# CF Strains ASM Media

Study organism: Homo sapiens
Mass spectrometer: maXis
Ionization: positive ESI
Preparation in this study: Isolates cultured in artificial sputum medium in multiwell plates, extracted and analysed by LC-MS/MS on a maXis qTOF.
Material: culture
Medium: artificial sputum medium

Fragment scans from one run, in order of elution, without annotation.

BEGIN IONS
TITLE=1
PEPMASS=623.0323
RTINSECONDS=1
125.9914 200
272.9369 173
290.9281 167
292.9155 191
329.9600 323
331.9589 191
353.9511 255
391.9773 144
393.9677 253
395.9657 170
413.9799 349
415.9703 250
455.9867 332
475.9994 408
477.0037 200
477.9827 217
478.0260 153
495.9950 188
540.0038 778
541.0078 191
558.0182 270
623.0316 999
END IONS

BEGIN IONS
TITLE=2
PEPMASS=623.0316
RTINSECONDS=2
168.0137 190
289.9420 272
290.9312 172
293.9144 223
331.9548 365
351.9572 142
391.9646 139
393.9692 151
395.9672 136
413.9733 154
415.9765 157
455.9855 407
457.9913 154
475.9849 205
477.9899 537
478.9910 154
540.0083 999
541.0048 238
558.0157 510
623.0347 929
END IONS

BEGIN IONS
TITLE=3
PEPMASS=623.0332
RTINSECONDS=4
85.1058 206
125.9936 181
186.9643 145
248.9775 134
269.9373 184
271.9328 164
274.9358 186
351.9586 122
391.9782 178
393.9781 203
413.9717 173
415.9703 134
416.9693 131
456.9916 122
475.9901 192
477.9930 139
540.0040 999
541.0109 142
542.0130 139
558.0275 554
623.0319 796
END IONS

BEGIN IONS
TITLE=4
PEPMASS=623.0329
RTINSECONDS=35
122.0050 200
270.9229 210
287.9466 181
289.9559 188
322.0537 200
329.9574 321
331.9558 277
333.9475 204
353.9615 194
403.0293 150
413.9781 197
415.9759 261
416.9713 232
455.9819 299
456.9742 200
457.9789 251
475.9984 379
477.9837 611
540.0085 907
540.0591 172
558.0204 595
623.0338 999
END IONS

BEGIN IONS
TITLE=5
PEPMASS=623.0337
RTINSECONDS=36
125.9914 187
269.9864 210
289.9480 184
309.9538 187
332.0855 190
342.0189 193
351.9548 158
393.9676 330
413.9794 321
415.9692 129
476.0075 292
477.9928 406
540.0087 999
540.0758 237
541.0089 202
558.0176 406
560.0217 207
623.0331 762
END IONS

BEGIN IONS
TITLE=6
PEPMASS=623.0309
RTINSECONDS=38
161.0585 163
250.1645 165
255.0138 156
273.2346 153
290.9375 134
309.9519 105
331.9561 126
352.9422 153
373.9650 107
393.9704 306
415.9748 182
474.7663 156
475.9963 224
477.0043 114
477.9850 292
520.0052 114
540.0072 610
541.0086 185
542.0039 236
558.0170 287
620.9976 168
623.0320 999
END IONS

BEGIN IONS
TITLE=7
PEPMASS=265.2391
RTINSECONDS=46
84.0838 78
99.0445 67
107.0065 67
107.0362 62
110.0355 317
120.0843 166
121.0869 48
134.0473 79
135.0312 820
137.1055 69
152.0582 999
153.0453 109
240.1768 82
END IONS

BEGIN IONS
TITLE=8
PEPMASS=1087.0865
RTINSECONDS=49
120.0818 83
166.0875 120
167.0884 153
175.1183 77
188.0709 77
662.9459 82
693.9894 75
922.0132 999
923.0129 180
924.0230 48
925.0301 87
END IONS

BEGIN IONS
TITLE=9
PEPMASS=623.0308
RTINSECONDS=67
125.9956 246
191.9587 252
198.1354 188
205.0925 222
244.0520 191
274.9320 252
332.9447 242
342.3049 201
351.9623 389
393.9749 297
402.0375 194
415.9710 246
442.8908 222
475.9948 457
477.9930 310
493.9946 304
540.0044 833
541.0195 188
558.0167 481
558.0955 242
589.2828 191
623.0295 999
END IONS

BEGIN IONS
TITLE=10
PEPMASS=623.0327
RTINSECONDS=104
125.9936 229
308.9325 165
309.0024 215
332.9588 162
333.9425 190
349.9707 167
351.9679 198
352.9531 187
393.9652 282
395.9750 195
414.9989 176
455.9836 232
475.9987 354
477.9888 647
494.0013 170
494.8942 184
540.0026 745
541.0074 248
546.2972 201
558.0220 243
615.4121 165
623.0319 999
END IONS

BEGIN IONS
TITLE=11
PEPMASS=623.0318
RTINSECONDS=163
126.0691 278
152.0593 274
155.0802 274
189.0900 262
216.0864 286
231.1049 290
244.0083 298
245.9341 270
302.1183 286
311.9449 439
329.9628 282
393.9756 384
413.9739 349
414.2086 266
415.9759 396
477.9845 548
498.2284 259
539.9447 286
539.9999 999
541.0168 470
558.0137 646
623.0327 803
END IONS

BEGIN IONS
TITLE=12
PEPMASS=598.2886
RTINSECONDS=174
87.0662 173
129.1049 177
143.1158 233
155.0872 287
171.1137 352
187.1069 336
286.1262 215
338.1802 173
342.1634 180
376.2086 168
384.2230 252
397.2004 161
412.2129 177
428.2008 245
428.6997 651
429.2066 170
513.2353 999
513.7335 413
515.2865 166
516.2164 166
588.1208 163
596.3486 166
END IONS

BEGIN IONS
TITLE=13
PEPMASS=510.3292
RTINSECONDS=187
95.0615 120
116.0727 239
129.1054 116
136.0775 117
166.0560 111
171.0807 125
171.1511 259
185.0976 125
187.1064 129
199.1472 164
203.1049 109
213.1240 999
214.1238 119
223.1249 111
230.1725 125
282.0710 132
293.1616 109
299.1411 213
326.2320 117
335.3678 124
396.1568 125
421.2175 112
END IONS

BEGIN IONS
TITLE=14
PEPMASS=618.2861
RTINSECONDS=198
86.0620 394
120.0884 422
129.0350 372
141.1055 383
149.0800 400
170.0554 377
187.0809 377
204.0912 383
242.0817 383
244.0927 999
272.1786 483
284.0879 422
285.0905 455
302.1053 400
330.0707 466
331.1116 411
331.9561 389
337.1030 372
455.9912 549
471.1475 411
540.0038 877
558.0195 383
END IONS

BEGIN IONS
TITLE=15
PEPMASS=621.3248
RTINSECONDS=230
120.0819 740
130.0688 464
143.1201 343
199.1777 355
227.1366 372
244.1678 364
259.1438 351
263.1046 422
284.0976 414
320.1264 999
351.9601 481
387.1932 472
388.1871 393
393.9743 510
405.2129 535
415.9700 385
455.9798 443
475.9914 493
477.9922 435
523.2495 401
540.0069 740
558.0240 531
END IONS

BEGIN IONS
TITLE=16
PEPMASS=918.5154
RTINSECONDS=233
159.0942 627
205.1214 659
210.0992 712
229.1334 765
245.1840 999
261.0291 776
297.1711 680
299.1875 701
301.1145 680
328.1254 659
342.1694 638
359.1872 627
461.1949 776
583.3971 627
589.3176 744
648.7582 797
674.3291 712
677.3178 659
698.2060 638
706.3547 627
902.7599 627
918.5098 829
END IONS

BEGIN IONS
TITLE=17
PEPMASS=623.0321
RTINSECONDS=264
115.0844 184
137.0847 281
159.0967 150
170.9717 179
183.1476 160
214.0948 172
229.1184 228
231.1115 628
279.1675 201
331.9553 223
349.1841 165
393.9735 187
415.9663 172
421.6869 184
455.9855 322
475.9980 182
477.9980 206
532.6729 155
540.0039 667
541.0042 182
569.4191 233
623.0291 999
END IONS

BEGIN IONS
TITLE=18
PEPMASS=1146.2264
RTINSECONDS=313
88.1080 130
115.9967 132
136.0741 181
208.0527 142
217.1355 156
279.1708 999
280.1732 642
315.2252 134
335.2224 151
378.2322 239
415.1836 139
446.1815 125
513.2358 127
559.2615 127
601.3066 144
610.7903 173
646.3857 154
754.3751 178
872.4492 205
1030.5150 354
1038.5477 142
1087.5450 134
END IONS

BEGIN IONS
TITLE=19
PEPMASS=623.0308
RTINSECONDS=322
99.9943 208
211.1319 224
237.0663 214
251.0769 224
268.9404 201
282.0311 227
287.9506 260
299.1207 217
353.9547 221
393.9668 321
400.8474 204
415.9700 195
454.9240 240
455.9911 373
475.9973 292
477.9921 548
518.0432 201
540.0048 688
557.7630 198
558.0212 295
559.0125 201
623.0305 999
END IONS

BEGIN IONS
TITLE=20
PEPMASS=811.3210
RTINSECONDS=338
184.0743 51
187.1507 41
409.1604 161
410.1612 48
425.1366 999
426.1407 208
427.1390 67
END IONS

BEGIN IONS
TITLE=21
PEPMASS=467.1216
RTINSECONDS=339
145.0498 59
162.1047 84
194.1689 85
205.1018 62
225.0420 64
226.9844 65
253.1351 64
283.0172 70
289.1159 75
303.8427 105
323.1737 82
328.9923 75
351.8342 93
371.2141 74
393.2116 102
405.2458 65
409.1634 999
409.9290 80
410.0118 74
410.1630 197
412.7834 67
433.1160 77
END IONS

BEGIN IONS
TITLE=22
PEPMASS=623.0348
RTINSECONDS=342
182.9326 400
186.9686 446
244.9260 426
312.0151 380
323.0234 360
325.0559 386
351.9571 360
353.9507 373
373.9599 446
395.9658 360
409.1613 926
410.1694 599
435.1825 360
461.0956 393
473.8269 373
477.9801 559
540.0056 999
558.0173 500
562.2040 433
565.1489 386
621.4197 820
623.0324 872
END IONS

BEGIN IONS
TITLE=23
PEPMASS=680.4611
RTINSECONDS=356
169.0148 256
241.0400 265
284.1580 222
285.1004 248
306.0740 239
326.0129 235
336.1217 260
343.1405 222
361.1674 226
361.2316 243
365.1525 192
366.2739 205
426.8086 222
439.2050 265
449.2474 320
482.1920 243
488.8057 269
547.0079 201
590.9444 239
603.5359 290
622.0372 359
680.4644 999
END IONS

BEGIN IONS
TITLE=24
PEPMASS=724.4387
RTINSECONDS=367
242.1524 152
272.9977 74
301.8737 111
310.2405 78
332.9043 110
388.0014 119
410.9350 85
427.4291 85
436.8961 76
437.1945 999
438.1928 468
439.1922 180
439.2718 95
445.0735 102
451.4707 89
454.8305 121
504.8759 123
548.8228 82
557.2652 80
653.5361 141
711.5576 82
722.0044 78
END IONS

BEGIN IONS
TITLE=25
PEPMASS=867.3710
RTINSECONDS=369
175.1348 47
324.1571 42
357.7687 41
418.2494 45
429.1824 55
437.1912 130
438.1877 41
441.6714 42
453.1684 999
454.1712 233
455.1703 163
456.7325 46
636.2684 49
661.9796 45
END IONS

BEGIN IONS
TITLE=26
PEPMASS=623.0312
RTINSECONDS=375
117.0245 302
123.9933 212
186.9603 232
196.8842 264
276.9369 222
291.9990 212
304.1819 198
324.1440 323
350.8017 229
353.9601 208
413.9716 434
416.9491 208
429.7175 198
437.1975 267
455.9944 226
468.3215 222
475.9879 229
477.9916 513
540.0043 586
553.3029 219
558.0194 302
623.0284 999
END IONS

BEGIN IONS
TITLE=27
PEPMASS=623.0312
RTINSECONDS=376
123.0392 299
140.0682 508
151.0086 305
186.9659 273
251.1904 278
268.9276 294
269.9521 267
290.9234 305
331.9660 305
391.3452 390
393.9720 353
415.9758 438
416.0122 347
421.1442 283
477.9851 689
517.9973 369
540.0019 999
540.0574 337
558.0152 732
564.3505 422
621.4164 347
623.0323 983
END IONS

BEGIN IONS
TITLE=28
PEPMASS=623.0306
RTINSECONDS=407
123.1163 183
125.9914 183
189.0235 209
225.1132 189
275.0182 196
277.0229 196
299.1620 180
308.7580 206
309.9502 235
329.2010 212
347.0255 196
352.9569 206
393.9751 199
395.9633 183
415.9737 255
455.9825 222
477.9822 238
540.0051 871
545.1273 176
558.0148 186
591.7620 196
623.0289 999
END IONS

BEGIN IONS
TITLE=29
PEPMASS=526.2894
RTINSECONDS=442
49.0498 132
86.0970 132
95.0887 176
103.0566 134
105.1109 172
106.0464 148
124.9405 160
124.9982 139
136.1228 144
144.0769 151
157.9954 137
167.9838 297
184.0748 999
185.0761 132
185.9885 169
197.1492 183
341.3043 165
465.2325 922
466.2311 139
467.2293 132
485.0295 132
526.2859 390
END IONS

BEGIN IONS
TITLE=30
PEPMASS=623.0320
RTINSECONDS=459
101.0807 482
144.0698 356
184.0773 453
266.9428 333
269.9284 321
284.8794 310
291.9385 327
297.2639 384
313.1748 316
323.2652 327
335.2482 384
341.3138 390
393.9546 316
455.9864 660
457.1360 339
475.9885 545
477.9910 689
540.0069 844
541.0155 597
616.8041 339
620.4243 339
623.0311 999
END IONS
